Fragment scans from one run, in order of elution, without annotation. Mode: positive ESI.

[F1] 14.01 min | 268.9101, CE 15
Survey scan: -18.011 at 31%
dominant (50-100%) | 148.924, 132.903, 210.883, 184.942
intermediate (15-50%) | 204.832, 130.908, 180.921, 243.092, 210.876, 186.209, 212.869, 196.866, 226.273, 133.094, 150.918, 166.938, 224.839, 185.130, 151.862, 130.927, 149.906, 238.840, 133.914, 156.893, 128.875, 169.999, 230.877, 134.892

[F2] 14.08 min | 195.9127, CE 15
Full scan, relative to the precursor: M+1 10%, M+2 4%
dominant (50-100%) | 151.924, 191.869, 137.962, 106.095, 113.963, 117.934, 122.982, 158.062
intermediate (15-50%) | 107.050, 108.068, 118.924, 181.220, 187.810, 151.967, 135.930, 113.879, 126.136, 151.157

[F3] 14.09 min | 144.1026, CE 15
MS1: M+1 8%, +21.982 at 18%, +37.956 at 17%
dominant (50-100%) | 144.102, 116.225

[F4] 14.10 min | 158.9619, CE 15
dominant (50-100%) | 148.076, 117.934

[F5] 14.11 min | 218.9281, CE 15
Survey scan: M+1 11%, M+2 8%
dominant (50-100%) | 152.922, 118.921
intermediate (15-50%) | 136.930, 172.927, 203.144, 174.886, 132.903, 102.923, 116.911, 130.979, 124.976, 134.921, 138.962

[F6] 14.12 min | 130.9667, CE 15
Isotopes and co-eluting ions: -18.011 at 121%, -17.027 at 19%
dominant (50-100%) | 131.067

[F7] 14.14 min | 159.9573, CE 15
dominant (50-100%) | 149.002, 119.970, 117.938, 113.839, 156.041

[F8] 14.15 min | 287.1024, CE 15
dominant (50-100%) | 211.868, 209.871, 209.878, 227.882, 229.873, 212.874, 171.857, 129.902, 231.885
intermediate (15-50%) | 211.892, 225.897, 148.924, 150.912, 212.867, 203.073, 231.865, 245.897, 149.908, 151.899, 220.881, 199.932, 206.120, 133.907, 230.869, 190.856, 202.888, 128.877, 157.898

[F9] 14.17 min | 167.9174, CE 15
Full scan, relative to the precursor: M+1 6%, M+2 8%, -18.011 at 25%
dominant (50-100%) | 112.959, 126.054, 113.250
intermediate (15-50%) | 131.239

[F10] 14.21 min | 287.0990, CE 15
dominant (50-100%) | 209.872
intermediate (15-50%) | 227.886, 150.915, 184.943, 212.867, 245.891, 209.880
minor (0-15%) | 121.893, 209.901, 170.867, 192.868, 153.913, 229.890, 228.887, 115.964, 247.011, 182.900, 193.857, 247.882, 113.909, 174.830, 213.246, 230.939, 147.903, 199.823, 208.830, 210.151, 114.945

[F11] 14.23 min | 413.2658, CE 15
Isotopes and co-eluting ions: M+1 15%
dominant (50-100%) | 294.813, 311.832, 249.834, 326.798, 307.782, 306.912, 293.283, 331.806
intermediate (15-50%) | 164.873, 314.826, 133.977, 266.836, 283.812, 321.762, 254.846, 353.767, 413.261, 345.821, 235.146, 285.854, 301.142, 312.805, 327.811, 354.818, 267.845, 285.824, 365.824, 198.869

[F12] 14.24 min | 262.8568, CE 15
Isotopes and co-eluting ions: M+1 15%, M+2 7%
dominant (50-100%) | 151.922
intermediate (15-50%) | 133.912, 132.903, 119.053, 153.912, 158.904, 209.873
minor (0-15%) | 134.921, 191.898, 245.893, 191.933, 130.051, 156.140, 204.035, 134.911, 152.920, 135.912, 119.086, 209.947, 129.880, 204.862, 242.972, 230.787, 204.832, 132.909, 120.954, 167.920, 134.125

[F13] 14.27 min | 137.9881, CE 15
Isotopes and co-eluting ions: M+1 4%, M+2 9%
dominant (50-100%) | 109.303, 101.810, 104.099, 129.872, 111.521
intermediate (15-50%) | 130.029, 106.767, 109.438, 122.329

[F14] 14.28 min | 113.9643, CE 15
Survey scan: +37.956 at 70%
dominant (50-100%) | 100.387

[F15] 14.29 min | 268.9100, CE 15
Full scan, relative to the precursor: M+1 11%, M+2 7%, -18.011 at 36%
dominant (50-100%) | 132.905, 163.892, 212.871, 167.916, 118.123, 211.881, 217.869
intermediate (15-50%) | 151.923, 149.906, 210.882, 152.893, 131.962, 173.920, 150.915, 185.889, 263.799, 170.880, 105.056, 148.922, 230.882, 136.061, 228.889, 109.867, 134.902, 172.863, 208.904, 229.938, 130.910

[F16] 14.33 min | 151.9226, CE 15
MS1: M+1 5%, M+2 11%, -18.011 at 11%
dominant (50-100%) | 114.120, 114.887, 138.998, 132.128
intermediate (15-50%) | 118.922, 130.030

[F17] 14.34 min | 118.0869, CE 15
dominant (50-100%) | 118.087

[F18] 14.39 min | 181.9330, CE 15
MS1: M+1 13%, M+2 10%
dominant (50-100%) | 100.933, 132.992

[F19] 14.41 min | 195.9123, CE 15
dominant (50-100%) | 120.955, 119.017, 113.858, 151.957
intermediate (15-50%) | 128.902, 174.206, 118.919, 190.961, 100.966, 152.865, 185.932, 106.855, 113.963, 171.952, 112.970

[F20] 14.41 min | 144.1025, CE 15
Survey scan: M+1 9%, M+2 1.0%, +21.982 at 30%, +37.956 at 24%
dominant (50-100%) | 144.101
intermediate (15-50%) | 144.418

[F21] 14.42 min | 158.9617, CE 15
dominant (50-100%) | 147.074

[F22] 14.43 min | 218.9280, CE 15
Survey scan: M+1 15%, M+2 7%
dominant (50-100%) | 118.919
intermediate (15-50%) | 130.909, 116.952, 149.911, 149.925, 153.896, 136.928, 135.926

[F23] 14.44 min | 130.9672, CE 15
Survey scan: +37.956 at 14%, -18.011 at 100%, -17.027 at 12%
dominant (50-100%) | 102.439

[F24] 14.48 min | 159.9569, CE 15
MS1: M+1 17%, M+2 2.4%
dominant (50-100%) | 115.053
intermediate (15-50%) | 129.068, 117.052, 137.214

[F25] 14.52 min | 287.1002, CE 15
dominant (50-100%) | 209.874
intermediate (15-50%) | 245.894, 229.876, 174.902, 227.886
minor (0-15%) | 192.871, 212.869, 128.869, 137.059, 144.100, 210.871, 132.903, 212.885, 111.870, 211.860, 149.910, 166.936, 253.866, 237.221, 150.913, 111.892, 115.968, 125.021, 158.863, 133.150, 150.918, 139.941, 144.867

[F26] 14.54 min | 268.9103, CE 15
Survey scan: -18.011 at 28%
dominant (50-100%) | 134.904, 153.074, 202.957, 210.882, 248.897, 132.908, 114.919, 262.818, 109.070, 136.926, 165.912
intermediate (15-50%) | 192.872, 153.970, 171.921, 179.995, 183.871, 168.923, 125.870, 177.877, 210.876, 182.951, 156.888, 109.148, 192.915, 228.894, 132.903, 172.872, 174.900

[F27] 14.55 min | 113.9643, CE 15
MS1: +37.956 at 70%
dominant (50-100%) | 104.532

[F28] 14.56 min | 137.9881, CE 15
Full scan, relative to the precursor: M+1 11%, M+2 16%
dominant (50-100%) | 108.357

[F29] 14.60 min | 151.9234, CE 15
dominant (50-100%) | 115.077, 137.885, 146.019, 110.987, 139.109
intermediate (15-50%) | 138.069, 146.993, 109.048, 118.921

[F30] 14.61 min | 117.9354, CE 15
dominant (50-100%) | 116.141

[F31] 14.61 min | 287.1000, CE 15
dominant (50-100%) | 209.874
intermediate (15-50%) | 210.873, 232.046, 236.759, 166.932
minor (0-15%) | 212.868, 111.893, 122.106, 184.199, 189.872, 229.873, 250.901, 227.883, 211.864, 274.223, 192.869, 209.814, 138.964, 230.254, 228.791, 132.037, 158.175, 172.859, 172.886, 245.858, 128.875, 231.860, 127.862

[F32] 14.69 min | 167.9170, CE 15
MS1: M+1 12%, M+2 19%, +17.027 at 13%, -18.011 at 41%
dominant (50-100%) | 135.989, 110.962, 112.957
intermediate (15-50%) | 153.068

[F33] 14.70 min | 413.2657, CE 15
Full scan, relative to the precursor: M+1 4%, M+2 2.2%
dominant (50-100%) | 267.847, 249.833
intermediate (15-50%) | 171.859, 302.864, 209.880, 210.866, 214.977, 248.825, 255.831, 249.826, 247.869, 292.790, 302.141, 280.822, 298.324, 355.757, 142.872, 331.758, 333.065, 355.806, 246.832, 264.793, 321.891

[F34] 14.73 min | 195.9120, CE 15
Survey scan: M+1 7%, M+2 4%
dominant (50-100%) | 138.951, 178.115, 166.126, 118.923, 145.050, 181.060
intermediate (15-50%) | 151.003, 120.929, 158.098, 117.001, 113.949, 139.953, 179.096, 139.870, 165.072, 179.955, 178.841, 116.934, 134.893, 163.942, 118.918

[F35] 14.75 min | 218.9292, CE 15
dominant (50-100%) | 136.932
intermediate (15-50%) | 128.911, 163.080, 136.923, 192.042, 172.002, 177.930, 178.888, 113.949, 130.909, 151.921
minor (0-15%) | 118.920, 131.917

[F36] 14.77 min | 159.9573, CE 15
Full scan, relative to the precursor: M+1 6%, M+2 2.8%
dominant (50-100%) | 113.436
intermediate (15-50%) | 113.965

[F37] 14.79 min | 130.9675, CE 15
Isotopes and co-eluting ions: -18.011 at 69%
dominant (50-100%) | 118.958, 128.663, 122.461
intermediate (15-50%) | 115.572

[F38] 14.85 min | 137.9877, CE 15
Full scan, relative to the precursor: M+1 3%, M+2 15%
dominant (50-100%) | 119.153, 126.057, 135.173, 123.085
intermediate (15-50%) | 110.934, 111.952

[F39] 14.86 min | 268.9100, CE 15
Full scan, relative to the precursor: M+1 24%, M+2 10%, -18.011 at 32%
dominant (50-100%) | 210.880, 132.903, 223.870
intermediate (15-50%) | 258.969, 192.869, 166.935, 134.892, 183.206, 139.881, 195.883, 247.736, 168.924, 228.934, 185.919, 246.910, 148.922, 236.111, 239.110, 150.913, 238.847, 152.906, 171.861, 225.844, 199.854, 130.981, 178.910, 227.875, 178.181

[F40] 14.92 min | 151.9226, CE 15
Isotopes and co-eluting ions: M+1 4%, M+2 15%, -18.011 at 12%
dominant (50-100%) | 101.516

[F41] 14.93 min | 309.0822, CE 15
dominant (50-100%) | 209.874
intermediate (15-50%) | 227.884, 250.900
minor (0-15%) | 210.879, 192.870, 211.869, 268.912, 251.901, 157.898, 245.901, 247.080, 210.871, 149.907, 249.833, 164.989, 230.892, 211.880, 187.856, 193.867, 188.839, 176.988, 252.893, 301.131, 178.874

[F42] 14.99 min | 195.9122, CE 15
dominant (50-100%) | 132.011, 162.937, 169.954, 174.141, 121.920, 148.906, 184.048, 132.904
intermediate (15-50%) | 170.201, 118.920, 144.030, 152.177, 126.970, 127.142, 107.047, 148.188

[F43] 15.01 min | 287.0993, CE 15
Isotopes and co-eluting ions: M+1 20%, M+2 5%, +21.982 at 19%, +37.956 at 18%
dominant (50-100%) | 209.873
intermediate (15-50%) | 128.872, 144.893, 172.866, 229.871, 188.860
minor (0-15%) | 157.897, 134.923, 261.760, 151.074, 190.024, 210.876, 227.887, 118.920, 178.906, 254.840, 155.893, 210.885, 212.870, 154.069, 176.833, 190.914, 265.795

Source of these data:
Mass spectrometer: Waters SYNAPT G2-S
